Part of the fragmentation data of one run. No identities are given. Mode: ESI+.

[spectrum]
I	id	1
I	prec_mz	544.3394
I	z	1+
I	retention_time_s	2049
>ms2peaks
104.092  65
184.096  100
307.065  9
355.170  13
383.120  18
467.062  6
485.263  12
526.235  15
527.226  12
544.345  45

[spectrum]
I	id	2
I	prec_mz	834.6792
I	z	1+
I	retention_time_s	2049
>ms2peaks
86.039  5
146.922  3
184.052  100
651.527  13
775.637  4

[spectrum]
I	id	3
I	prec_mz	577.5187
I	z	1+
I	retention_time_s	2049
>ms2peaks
66.965  32
68.990  60
71.005  51
81.045  77
83.067  45
85.078  31
95.072  100
109.079  70
123.103  36
265.204  62

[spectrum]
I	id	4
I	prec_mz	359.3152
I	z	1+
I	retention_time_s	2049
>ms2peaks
54.911  14
56.918  11
70.948  6
81.051  7
85.016  6
97.118  7
99.034  100
100.042  43
270.077  22
341.186  9

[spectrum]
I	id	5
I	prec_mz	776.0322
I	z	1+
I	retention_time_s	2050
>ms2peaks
384.765  60
426.944  54
468.839  83
483.851  46
510.924  100
514.730  68
542.890  85
578.938  60
605.963  57
715.945  67

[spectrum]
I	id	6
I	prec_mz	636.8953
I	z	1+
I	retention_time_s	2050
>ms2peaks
250.313  12
264.283  100
282.264  15
354.417  2
588.685  2
600.646  5
618.670  14

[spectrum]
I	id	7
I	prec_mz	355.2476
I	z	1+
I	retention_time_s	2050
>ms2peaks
56.971  21
73.006  65
90.973  53
149.099  7
165.115  7
221.091  7
249.178  22
267.174  14
268.982  17
284.990  100

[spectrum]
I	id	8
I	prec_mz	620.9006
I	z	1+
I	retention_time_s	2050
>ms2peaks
250.289  8
251.278  12
252.258  11
253.257  9
264.262  67
265.282  100
266.268  42
282.267  10
283.308  15
602.688  8

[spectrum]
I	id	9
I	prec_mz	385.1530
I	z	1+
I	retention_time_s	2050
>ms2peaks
148.996  42
167.141  32
223.101  40
225.012  63
227.122  100
239.097  26
241.023  41
299.094  26
300.913  23
358.698  53

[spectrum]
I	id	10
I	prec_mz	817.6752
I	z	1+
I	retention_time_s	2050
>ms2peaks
86.034  5
125.028  2
184.087  100
185.102  20
186.003  7
658.702  13

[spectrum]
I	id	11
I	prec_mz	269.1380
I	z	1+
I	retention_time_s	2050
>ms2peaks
55.978  14
56.955  59
71.001  23
85.043  19
87.907  16
99.042  100
100.128  51
109.048  16
158.113  50
228.208  14

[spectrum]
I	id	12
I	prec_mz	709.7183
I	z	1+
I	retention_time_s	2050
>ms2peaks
74.014  100
184.191  26
412.387  40
549.719  18
597.241  34
597.692  39
616.292  17
618.637  71
650.431  17
653.552  79

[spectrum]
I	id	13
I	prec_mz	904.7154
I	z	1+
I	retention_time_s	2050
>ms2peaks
86.052  7
146.871  5
184.053  100
268.970  4
305.964  8
341.320  10
627.513  20
627.947  5
658.646  7
845.557  5

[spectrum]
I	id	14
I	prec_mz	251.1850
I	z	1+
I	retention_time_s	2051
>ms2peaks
56.930  58
59.020  100
60.000  27
101.033  32
123.040  19
149.147  22
150.012  26
196.038  48
234.105  38
235.145  63

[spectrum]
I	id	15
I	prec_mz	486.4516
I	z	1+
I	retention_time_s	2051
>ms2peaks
56.894  6
59.934  100
102.058  14
111.076  5
295.024  5
356.396  6
358.852  9
369.299  6
386.335  5
403.172  9

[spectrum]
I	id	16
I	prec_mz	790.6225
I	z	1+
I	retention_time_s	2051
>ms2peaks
86.041  4
184.038  100
184.993  24
186.105  10
731.505  6

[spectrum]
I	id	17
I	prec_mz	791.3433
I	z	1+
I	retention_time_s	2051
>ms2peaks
86.114  6
184.044  100
185.013  2
264.271  4
314.357  15
315.358  26
651.525  4
733.513  7
775.460  5

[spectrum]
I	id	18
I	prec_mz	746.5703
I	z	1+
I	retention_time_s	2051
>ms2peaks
86.038  3
184.087  100
185.123  4
286.279  20
605.525  5
622.489  3
746.573  11

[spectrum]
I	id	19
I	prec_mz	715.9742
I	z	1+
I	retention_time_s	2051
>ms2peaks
356.735  57
384.761  97
399.743  38
426.830  98
468.872  94
483.886  51
510.975  100
514.782  60
578.972  73
606.047  55

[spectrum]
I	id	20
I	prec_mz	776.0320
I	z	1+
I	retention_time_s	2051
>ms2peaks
386.752  73
469.839  26
470.894  24
512.997  100
516.848  67
544.718  50
545.024  35
580.845  60
581.232  24
718.011  64

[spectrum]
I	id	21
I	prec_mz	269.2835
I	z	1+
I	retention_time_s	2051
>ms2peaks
54.936  29
57.044  10
69.042  7
81.085  7
85.003  4
97.048  5
99.104  100
109.034  5
111.135  5
213.092  5

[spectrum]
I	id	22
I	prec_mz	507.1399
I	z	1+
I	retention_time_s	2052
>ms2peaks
70.968  9
104.109  18
123.094  100
124.097  16
381.682  54
382.040  12
410.983  8
412.130  31
423.912  23
490.093  12

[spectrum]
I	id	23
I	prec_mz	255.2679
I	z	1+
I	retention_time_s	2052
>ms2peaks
54.925  48
56.992  100
68.972  60
83.000  56
95.066  41
97.068  45
109.132  39
121.067  38
198.927  40
199.242  38

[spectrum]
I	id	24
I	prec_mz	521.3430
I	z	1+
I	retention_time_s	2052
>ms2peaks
95.068  11
104.074  72
105.104  12
123.107  11
184.082  100
185.016  29
284.212  12
284.693  12
299.092  11
503.280  20

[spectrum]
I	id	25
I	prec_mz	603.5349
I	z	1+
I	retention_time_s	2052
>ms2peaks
66.957  47
69.056  30
71.067  32
83.076  58
85.113  44
95.111  100
97.027  76
109.019  81
263.328  33
265.227  68

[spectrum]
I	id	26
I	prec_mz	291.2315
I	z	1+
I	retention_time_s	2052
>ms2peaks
57.042  53
69.050  30
105.041  44
107.078  23
108.997  31
121.055  100
123.079  75
196.951  33
255.176  40
273.128  51

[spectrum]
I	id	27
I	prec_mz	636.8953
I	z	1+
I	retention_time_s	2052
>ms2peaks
251.194  8
252.158  10
264.232  60
265.260  100
266.262  38
282.283  11
283.305  11
339.269  15
603.453  10
620.709  23

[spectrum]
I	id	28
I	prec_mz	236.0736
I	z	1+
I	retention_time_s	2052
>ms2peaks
55.931  9
57.037  28
58.048  11
77.025  12
95.098  48
104.069  15
104.956  10
141.042  49
180.017  25
219.054  100

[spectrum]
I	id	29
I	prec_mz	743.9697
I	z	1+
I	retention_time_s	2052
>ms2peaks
183.988  81
354.992  22
412.827  31
427.774  39
454.934  26
469.854  47
496.829  51
511.776  83
538.881  96
620.885  100

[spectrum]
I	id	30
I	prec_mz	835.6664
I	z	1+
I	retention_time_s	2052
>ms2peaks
85.961  9
124.990  3
146.995  5
184.167  100
185.063  12
630.607  2
652.669  48
776.665  31

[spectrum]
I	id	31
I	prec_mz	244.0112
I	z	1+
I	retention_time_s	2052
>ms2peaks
54.939  75
56.934  6
72.949  34
83.038  100
132.145  6
157.948  7
160.020  14
188.117  9
215.972  9
226.218  7

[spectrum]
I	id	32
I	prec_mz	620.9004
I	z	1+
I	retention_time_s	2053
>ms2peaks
252.195  22
264.223  66
265.315  100
266.333  70
283.266  20
428.724  22
455.820  38
497.948  63
512.876  60
539.849  67

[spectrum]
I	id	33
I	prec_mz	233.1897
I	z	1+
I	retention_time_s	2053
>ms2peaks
56.955  100
58.984  31
95.017  22
105.040  42
107.041  30
135.124  27
163.023  26
177.088  67
191.096  32
215.161  37

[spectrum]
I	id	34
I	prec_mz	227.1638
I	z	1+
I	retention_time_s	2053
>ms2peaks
55.000  100
56.909  2
69.061  2
72.940  18
83.054  44
95.034  3
100.123  3
107.074  2
209.046  4

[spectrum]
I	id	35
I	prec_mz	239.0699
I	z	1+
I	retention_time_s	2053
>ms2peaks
72.984  23
89.013  17
91.049  30
95.111  17
105.094  19
109.108  10
123.070  16
137.095  11
221.086  60
239.068  100

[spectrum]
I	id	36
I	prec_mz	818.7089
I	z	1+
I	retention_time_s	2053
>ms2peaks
86.056  7
146.948  2
184.060  100
185.056  14
185.995  6
635.530  5
635.872  2
659.710  7
759.568  12
818.703  11

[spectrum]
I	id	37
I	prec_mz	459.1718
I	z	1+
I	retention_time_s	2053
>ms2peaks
148.900  37
159.048  78
166.991  36
220.997  27
225.030  38
225.956  47
239.056  54
240.065  32
300.002  33
383.355  100

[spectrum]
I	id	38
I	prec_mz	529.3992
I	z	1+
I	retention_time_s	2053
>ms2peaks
102.142  15
103.140  4
183.995  100
258.041  3
346.368  3
511.412  13

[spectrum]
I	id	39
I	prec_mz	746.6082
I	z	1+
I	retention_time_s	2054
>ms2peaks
86.041  2
146.987  4
184.054  100
185.077  15
286.197  3
287.307  6
606.698  4
623.453  7
623.947  3

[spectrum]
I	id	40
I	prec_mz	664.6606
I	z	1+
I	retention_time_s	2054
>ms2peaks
298.257  11
496.361  29
497.346  38
514.835  8
541.822  8
552.278  10
553.385  36
609.386  21
623.831  9
647.690  100

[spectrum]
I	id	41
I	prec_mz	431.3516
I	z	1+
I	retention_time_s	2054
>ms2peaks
56.995  13
70.984  18
90.987  12
151.076  20
164.950  13
166.963  100
207.200  16
221.161  16
361.000  38
413.282  12

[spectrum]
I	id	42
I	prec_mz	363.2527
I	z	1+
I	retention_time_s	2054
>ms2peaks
57.010  19
68.947  5
80.962  6
89.020  7
101.960  7
123.067  10
149.044  100
195.059  6
251.030  23
307.100  6

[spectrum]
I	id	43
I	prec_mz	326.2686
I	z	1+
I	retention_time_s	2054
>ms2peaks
56.986  51
58.994  100
70.992  33
87.989  43
89.040  16
121.057  37
165.085  12
183.047  42
242.029  88
281.196  16

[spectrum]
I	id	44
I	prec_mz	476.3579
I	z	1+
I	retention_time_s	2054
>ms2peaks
149.087  50
167.028  41
221.057  78
225.016  94
239.074  100
281.049  14
295.168  75
299.025  94
369.148  80
381.369  33

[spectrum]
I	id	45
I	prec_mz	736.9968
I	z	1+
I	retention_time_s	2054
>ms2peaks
184.060  42
264.224  31
468.906  26
484.549  27
510.872  84
553.024  22
616.888  43
620.060  45
658.990  100
659.507  22

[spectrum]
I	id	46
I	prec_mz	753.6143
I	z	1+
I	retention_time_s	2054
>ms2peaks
86.054  4
184.003  100
185.059  28
186.025  11
570.555  8

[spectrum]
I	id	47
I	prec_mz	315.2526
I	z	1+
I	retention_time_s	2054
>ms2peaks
54.971  36
56.956  30
71.073  36
81.039  30
91.063  26
121.038  42
139.103  100
148.991  33
203.085  83
225.998  44

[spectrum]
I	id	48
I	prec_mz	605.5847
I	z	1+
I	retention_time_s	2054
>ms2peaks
71.020  7
81.049  10
85.062  6
95.023  10
109.015  6
264.314  22
265.217  31
299.313  96
346.280  100
570.611  83

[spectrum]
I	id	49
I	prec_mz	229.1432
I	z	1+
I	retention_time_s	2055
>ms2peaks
54.997  18
56.963  9
69.047  14
88.102  15
95.083  8
100.028  100
108.038  20
109.048  7
115.120  8
151.041  12

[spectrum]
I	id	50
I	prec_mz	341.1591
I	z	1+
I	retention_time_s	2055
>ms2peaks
54.935  19
56.955  26
71.071  19
72.978  98
81.049  11
85.010  12
91.028  100
99.036  92
323.242  9
324.971  29

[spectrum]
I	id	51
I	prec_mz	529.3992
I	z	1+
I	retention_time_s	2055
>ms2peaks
86.036  9
104.096  96
105.145  17
184.020  100
185.123  25
347.366  7
369.204  20
512.106  6
512.451  23
512.965  6

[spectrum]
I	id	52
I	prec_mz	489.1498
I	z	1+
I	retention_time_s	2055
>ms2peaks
119.104  36
123.004  85
313.196  19
377.194  55
400.918  52
410.988  100
411.383  37
419.033  59
433.225  30
471.485  25

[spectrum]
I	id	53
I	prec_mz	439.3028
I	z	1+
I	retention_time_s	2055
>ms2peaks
56.920  7
66.984  2
95.060  2
102.141  4
121.028  4
327.021  97
345.078  2
379.223  10
383.118  100
421.352  4

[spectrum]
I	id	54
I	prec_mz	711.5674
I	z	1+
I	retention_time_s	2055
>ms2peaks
94.986  5
325.187  14
343.194  21
395.432  4
543.479  6
570.593  100
599.599  13
640.009  4
652.563  8
655.519  15

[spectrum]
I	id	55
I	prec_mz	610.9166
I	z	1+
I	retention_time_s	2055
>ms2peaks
238.989  17
239.988  13
299.071  23
313.231  12
355.095  61
356.037  100
384.719  14
468.871  29
511.061  13
592.620  14

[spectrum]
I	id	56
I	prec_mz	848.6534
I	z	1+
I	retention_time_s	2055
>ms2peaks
166.950  9
184.062  100
221.091  27
225.081  35
226.008  9
227.039  10
239.159  31
241.060  8
295.136  9
298.914  10

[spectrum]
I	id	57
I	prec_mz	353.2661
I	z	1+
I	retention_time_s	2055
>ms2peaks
54.998  28
56.914  100
58.950  29
69.012  51
95.004  72
97.049  43
99.051  79
100.037  51
233.173  67
335.215  63

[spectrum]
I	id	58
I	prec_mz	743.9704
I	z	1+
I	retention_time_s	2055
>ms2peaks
184.108  43
286.206  100
414.876  4
428.715  4
456.701  5
471.739  6
498.833  11
513.814  7
540.919  10
622.840  11

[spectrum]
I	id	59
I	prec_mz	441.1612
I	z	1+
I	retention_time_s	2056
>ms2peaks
81.115  4
99.043  100
158.964  13
181.070  6
314.976  5
341.298  5
352.077  36
356.771  13
381.287  9
385.166  6

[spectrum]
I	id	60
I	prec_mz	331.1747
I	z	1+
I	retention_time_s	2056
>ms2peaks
81.005  9
91.090  8
92.081  8
98.986  100
107.962  11
109.024  7
117.105  11
229.036  24
271.009  26
313.189  9

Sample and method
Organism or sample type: Homo sapiens
Acquired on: Orbitrap Eclipse
This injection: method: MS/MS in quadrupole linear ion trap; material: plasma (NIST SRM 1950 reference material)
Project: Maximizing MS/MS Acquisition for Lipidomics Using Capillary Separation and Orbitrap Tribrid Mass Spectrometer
